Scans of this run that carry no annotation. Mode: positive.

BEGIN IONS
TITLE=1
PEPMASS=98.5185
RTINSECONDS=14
77.0110 193
86.0123 166
87.0133 482
88.0270 350
90.9546 149
95.0174 140
96.0166 999
END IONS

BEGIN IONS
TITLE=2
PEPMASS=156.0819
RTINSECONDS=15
81.0524 154
82.0599 112
83.0695 309
84.0684 51
93.0529 274
95.0676 175
110.0423 87
110.0784 999
111.0836 131
125.0064 56
END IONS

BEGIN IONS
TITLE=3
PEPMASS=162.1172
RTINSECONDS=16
84.0520 67
84.0887 34
85.0361 303
86.0389 21
102.0986 267
103.0458 316
121.0543 21
162.1165 999
END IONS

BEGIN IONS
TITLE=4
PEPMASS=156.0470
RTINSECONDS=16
79.9976 55
82.0614 275
83.0669 363
93.0485 110
94.0527 85
95.0680 116
96.9759 51
105.0062 46
110.0775 999
156.0460 450
END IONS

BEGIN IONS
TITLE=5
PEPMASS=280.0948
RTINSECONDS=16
84.0508 43
84.0871 70
86.1035 286
87.0835 41
96.9310 47
103.0442 55
104.1141 342
107.0546 45
136.0546 48
140.0818 47
146.9873 60
150.0299 45
150.9711 46
153.0481 46
162.1162 137
221.0230 999
222.0224 84
280.0964 430
END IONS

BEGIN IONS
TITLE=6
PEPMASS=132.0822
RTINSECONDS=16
86.1037 161
87.0645 117
87.0865 84
90.0614 988
102.0977 48
114.0738 109
116.0777 44
132.0819 999
END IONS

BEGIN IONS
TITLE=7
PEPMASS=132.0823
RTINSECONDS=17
86.1033 341
87.0630 170
87.0859 111
90.0622 901
102.0986 42
114.0735 46
132.0822 999
END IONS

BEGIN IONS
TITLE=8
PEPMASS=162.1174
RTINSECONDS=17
84.0511 80
85.0350 352
86.0382 29
98.1016 15
102.0978 190
103.0459 268
103.1010 17
104.0481 20
156.9779 18
162.1180 999
END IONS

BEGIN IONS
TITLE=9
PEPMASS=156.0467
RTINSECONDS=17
82.0586 206
83.0656 210
93.0536 273
105.0101 44
110.0774 999
111.0686 64
112.0601 50
123.0181 75
156.0479 586
END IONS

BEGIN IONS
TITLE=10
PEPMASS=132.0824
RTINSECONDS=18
86.1040 809
87.0641 93
90.0620 999
114.0720 75
132.0827 989
END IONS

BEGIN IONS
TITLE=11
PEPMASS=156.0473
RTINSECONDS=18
81.0508 79
82.0603 90
82.9880 47
83.0685 253
84.0872 94
93.0529 175
95.0664 70
101.0295 58
110.0771 999
112.0572 58
131.0244 45
140.1505 45
148.0343 51
156.0475 352
END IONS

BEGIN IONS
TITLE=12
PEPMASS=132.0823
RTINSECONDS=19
86.1037 999
87.0622 95
87.0876 86
87.1052 43
90.0618 905
116.0754 42
132.0818 808
END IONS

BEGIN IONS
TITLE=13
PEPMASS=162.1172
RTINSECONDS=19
84.0505 88
84.0882 33
85.0366 266
86.0382 20
102.0976 326
103.0456 442
103.1017 19
119.0333 19
130.0545 20
162.1171 999
END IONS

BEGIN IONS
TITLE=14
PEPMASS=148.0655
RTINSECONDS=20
84.0514 999
84.0880 541
85.0905 42
102.0617 124
130.0544 81
END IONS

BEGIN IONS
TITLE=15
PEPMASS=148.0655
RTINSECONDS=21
84.0515 999
84.0877 405
102.0612 106
130.0562 51
END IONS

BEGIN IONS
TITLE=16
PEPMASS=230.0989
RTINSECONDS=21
83.0692 43
85.0359 53
94.0588 49
100.0269 196
101.0323 41
116.0773 44
118.0926 217
127.0378 999
128.0407 81
142.0900 69
143.0328 51
156.9802 44
186.1101 183
END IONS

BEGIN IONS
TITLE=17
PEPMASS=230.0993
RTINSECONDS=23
83.0674 60
85.0343 68
94.0606 83
100.0253 83
118.0925 148
125.0218 45
127.0380 999
128.0396 56
129.0359 85
142.0912 90
143.0357 74
186.1104 182
230.0992 94
END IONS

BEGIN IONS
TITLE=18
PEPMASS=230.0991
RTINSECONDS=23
84.0871 55
86.1022 129
94.0577 126
100.0287 169
100.0832 83
116.0753 49
118.0923 104
127.0382 999
128.0426 144
132.9643 40
142.0892 139
143.0347 91
186.1111 207
200.9997 43
212.9758 59
230.1000 196
END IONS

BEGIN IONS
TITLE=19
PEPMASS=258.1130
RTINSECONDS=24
86.1027 999
87.1045 47
98.9909 345
104.1124 387
116.9976 52
123.0624 47
125.0056 544
132.1064 118
137.0517 84
143.0153 42
158.0150 45
174.9881 52
184.0776 220
258.1158 71
END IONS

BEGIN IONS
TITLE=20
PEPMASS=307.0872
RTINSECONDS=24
76.0296 237
76.0473 107
81.0417 55
83.0665 77
84.0512 999
85.0461 186
86.1043 90
91.0584 77
92.0215 51
99.0647 46
109.0820 46
119.0560 143
123.0522 125
130.0522 190
131.0509 148
132.0554 44
135.0020 51
136.0804 125
137.0544 80
139.0385 49
142.0359 161
143.0524 52
157.0729 53
162.0283 80
172.9618 54
177.0371 61
185.0180 43
185.0432 113
231.0428 118
END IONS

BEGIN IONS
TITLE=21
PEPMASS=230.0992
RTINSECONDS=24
86.0156 54
86.1032 104
93.0530 57
94.0601 50
100.0282 156
118.0932 70
127.0377 999
128.0421 60
129.0323 42
142.0929 85
143.0334 70
174.9934 53
186.1125 219
201.0081 44
230.0995 141
END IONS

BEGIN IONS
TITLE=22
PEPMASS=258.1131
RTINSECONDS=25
84.0528 87
84.0902 48
86.1028 999
98.9890 427
104.1133 348
116.0770 127
117.0012 90
123.0616 106
125.0056 840
132.1089 95
136.9358 55
143.0147 68
184.0796 244
258.1119 151
END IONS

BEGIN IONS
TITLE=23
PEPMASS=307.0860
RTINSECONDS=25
76.0295 358
81.0404 53
84.0522 999
84.0900 72
85.0460 249
86.1026 108
88.0257 64
91.0610 76
96.0521 81
98.0132 68
113.0404 104
116.0201 172
122.0751 52
123.0499 177
124.0429 56
128.0627 57
130.0544 300
131.0490 137
131.9986 76
132.1081 59
136.0822 152
139.0348 117
142.0333 104
147.0475 65
154.0542 96
160.0136 53
162.0281 155
177.0360 91
179.0494 80
182.0881 53
183.0189 57
185.0417 177
190.9649 87
200.0161 55
231.0472 123
245.0622 61
END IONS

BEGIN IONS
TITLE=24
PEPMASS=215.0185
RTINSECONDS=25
84.0827 106
84.9664 999
85.0358 141
86.1008 336
100.9995 128
102.9767 296
104.1070 124
110.0377 110
115.0134 124
116.9879 110
125.9901 115
128.9915 106
131.0073 80
135.0114 115
136.9393 225
141.9888 115
142.0314 88
147.0006 102
158.9929 106
166.0026 106
168.9966 115
170.0637 115
170.9304 137
172.9611 88
173.9737 88
176.0328 84
176.9874 133
182.0418 102
183.0139 102
186.0125 115
187.0093 119
188.9258 62
192.9720 102
192.9972 133
193.9609 146
195.0272 102
END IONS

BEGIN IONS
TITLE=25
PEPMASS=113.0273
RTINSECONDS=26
83.0640 82
85.0352 88
86.9990 92
95.0293 99
95.0677 999
96.0010 82
96.0693 54
END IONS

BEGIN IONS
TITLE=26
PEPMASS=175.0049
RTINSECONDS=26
74.9643 87
79.0037 104
84.0479 286
84.0875 116
84.9656 999
85.0181 191
86.0093 278
87.0178 91
87.1081 129
88.0482 104
92.0221 178
95.0571 95
97.0142 120
100.0267 182
100.9942 120
104.0146 108
105.0499 91
107.0644 145
112.0264 170
113.9727 133
114.0629 100
116.0771 195
119.0264 116
120.9084 100
123.0252 112
127.0540 116
128.0242 104
130.1060 133
133.0126 100
134.0459 95
135.0033 124
138.9932 149
140.9948 100
147.0027 270
160.0795 303
164.9923 120
END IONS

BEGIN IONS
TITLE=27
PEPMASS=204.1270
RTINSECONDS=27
84.0896 68
85.0349 999
115.0571 42
118.0706 114
132.0852 63
144.0849 58
144.1028 42
145.0589 86
146.0654 58
188.0757 69
204.1290 212
END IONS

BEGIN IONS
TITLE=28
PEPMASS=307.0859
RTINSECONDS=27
76.0291 189
76.0473 70
84.0513 999
85.0468 138
86.1043 65
88.0271 47
95.0569 46
100.0270 43
112.0279 67
112.9997 55
116.0214 65
119.0562 48
123.0505 81
130.0536 134
131.0537 70
136.0799 89
139.0369 50
142.0364 95
144.0156 48
153.0677 59
156.0710 52
162.0267 59
174.0185 48
177.0384 87
179.0542 57
185.0432 89
231.0449 151
243.0433 40
END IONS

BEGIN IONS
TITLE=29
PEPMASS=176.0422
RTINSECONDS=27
79.0067 87
79.0629 84
84.0536 171
84.9667 999
86.0165 98
86.9655 135
86.9965 255
87.0707 80
95.0298 113
96.9987 80
98.9759 80
100.9983 91
102.9761 383
102.9988 95
104.9972 113
112.0276 77
118.0933 211
120.0257 102
122.0233 77
128.0105 80
128.9310 128
130.0358 102
131.0095 87
131.0331 230
136.0062 77
136.9620 124
142.0676 109
146.9784 95
148.0022 124
148.0529 117
154.9457 91
159.0726 109
160.0809 153
165.0199 84
168.9875 87
176.0413 142
END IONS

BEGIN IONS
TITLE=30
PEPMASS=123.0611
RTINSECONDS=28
78.0415 63
80.0569 685
81.0603 29
96.0507 118
106.0353 30
123.0607 999
END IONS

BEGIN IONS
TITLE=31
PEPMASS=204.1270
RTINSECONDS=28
85.0354 999
86.0405 75
91.0637 64
118.0712 111
119.0720 41
132.0884 57
133.0150 85
133.0878 42
142.0651 63
142.9976 41
143.0808 146
144.0841 96
145.0558 125
146.0652 168
147.1273 40
159.0960 50
204.1276 276
END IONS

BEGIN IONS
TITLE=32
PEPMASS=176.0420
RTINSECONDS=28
79.0046 376
84.0498 152
84.0900 246
84.9670 999
86.0141 101
88.0456 101
88.9911 76
92.0191 134
92.9077 138
97.0117 166
100.0728 101
102.0613 116
102.9788 203
104.0578 72
106.0112 90
109.0342 83
111.0025 72
112.0281 163
116.9772 69
119.0078 145
123.0102 83
128.9944 90
130.0360 58
136.0070 80
136.9397 235
137.0549 105
138.9728 105
148.9145 72
151.9470 80
154.9434 134
160.0809 239
165.0043 90
167.8708 123
170.9604 90
176.0394 214
END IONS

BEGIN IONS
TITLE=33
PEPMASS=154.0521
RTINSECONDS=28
81.0180 47
82.0471 152
93.0265 41
93.0521 57
98.9888 42
104.0027 84
108.0300 137
110.0408 999
110.0780 140
111.0485 81
136.0193 107
151.8711 48
END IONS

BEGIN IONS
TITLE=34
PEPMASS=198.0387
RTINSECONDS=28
83.0659 47
94.0426 40
95.0137 64
98.9902 46
100.0245 46
105.0036 40
110.0425 118
119.0435 132
122.9911 64
130.9730 42
136.0991 71
137.0515 999
137.1039 46
138.0588 50
154.9473 67
155.0349 46
176.9893 72
181.9856 56
190.9687 77
194.9966 40
END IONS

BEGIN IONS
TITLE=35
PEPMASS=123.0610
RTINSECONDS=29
78.0413 100
80.0569 750
95.0566 42
96.0517 226
123.0608 999
END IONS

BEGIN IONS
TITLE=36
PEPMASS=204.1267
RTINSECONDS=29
84.0489 49
84.9679 49
85.0354 999
91.0680 47
115.0602 59
118.0701 312
130.0699 71
143.0768 90
144.0817 47
144.1056 107
146.0655 222
170.0647 131
188.0741 139
204.1299 168
END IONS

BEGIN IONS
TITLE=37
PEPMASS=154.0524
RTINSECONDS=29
81.0154 112
82.0484 193
83.0316 41
84.0094 49
84.0338 40
101.0281 48
108.0244 88
110.0398 999
110.0776 212
110.9782 47
111.0675 63
118.9257 45
120.0388 61
128.0461 92
129.0532 49
131.0223 41
134.9463 103
136.0197 320
136.9370 77
137.0537 81
147.0025 95
END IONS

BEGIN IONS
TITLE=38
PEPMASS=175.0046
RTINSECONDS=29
76.0479 124
79.0046 187
84.0516 260
84.9670 999
85.0363 80
86.0149 282
86.9992 161
88.0490 113
92.0206 84
97.0698 95
97.9757 88
98.9803 77
101.0092 124
101.0221 121
102.9756 121
104.9697 91
105.0081 84
106.9978 150
111.0144 91
113.0360 121
113.0756 113
114.0041 80
115.0778 99
116.0406 95
125.0244 73
128.9926 198
130.0548 128
134.0476 102
134.0666 121
143.9928 106
147.0029 139
154.0186 154
160.0783 128
163.9695 73
165.0096 296
170.9649 84
END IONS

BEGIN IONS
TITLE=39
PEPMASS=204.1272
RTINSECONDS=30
82.0691 70
84.0886 112
84.9658 76
85.0350 999
85.0737 80
86.0402 76
97.9650 61
102.9800 74
112.9540 74
115.0614 112
116.0612 70
117.0642 148
118.0710 375
119.0061 55
127.0463 80
129.0452 70
129.0897 70
130.0691 166
132.0871 421
133.0861 53
142.0703 365
143.0783 148
144.0847 143
146.0656 409
147.0044 65
154.9485 59
158.1004 59
161.0283 63
168.9213 59
174.9965 61
176.9476 82
181.9627 67
184.9744 97
188.0742 145
199.9914 101
204.1269 230
END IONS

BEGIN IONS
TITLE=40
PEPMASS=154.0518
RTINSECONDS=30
81.0156 127
82.0483 243
83.0293 56
83.0657 83
88.9939 48
97.0119 59
108.0262 76
110.0408 999
110.0746 83
111.0419 58
118.9179 41
128.0519 41
136.0210 340
END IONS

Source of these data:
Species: Mus musculus
Instrument: impact
Preparation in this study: Tissue homogenized in 50% methanol (aqueous) then 3:1 dichloromethane:methanol (organic); UHPLC C8 column, water/acetonitrile with 0.1% formic acid; Bruker Maxis Impact HD QTOF, positive mode, data-dependent MS/MS.
Extract: aqueous (50% methanol)
Time: 8 weeks post-infection
Treatment: Leishmania major infection
Material: ear tissue, lesion site or matched center
Title: Leishmania major ear infection Apr 2017
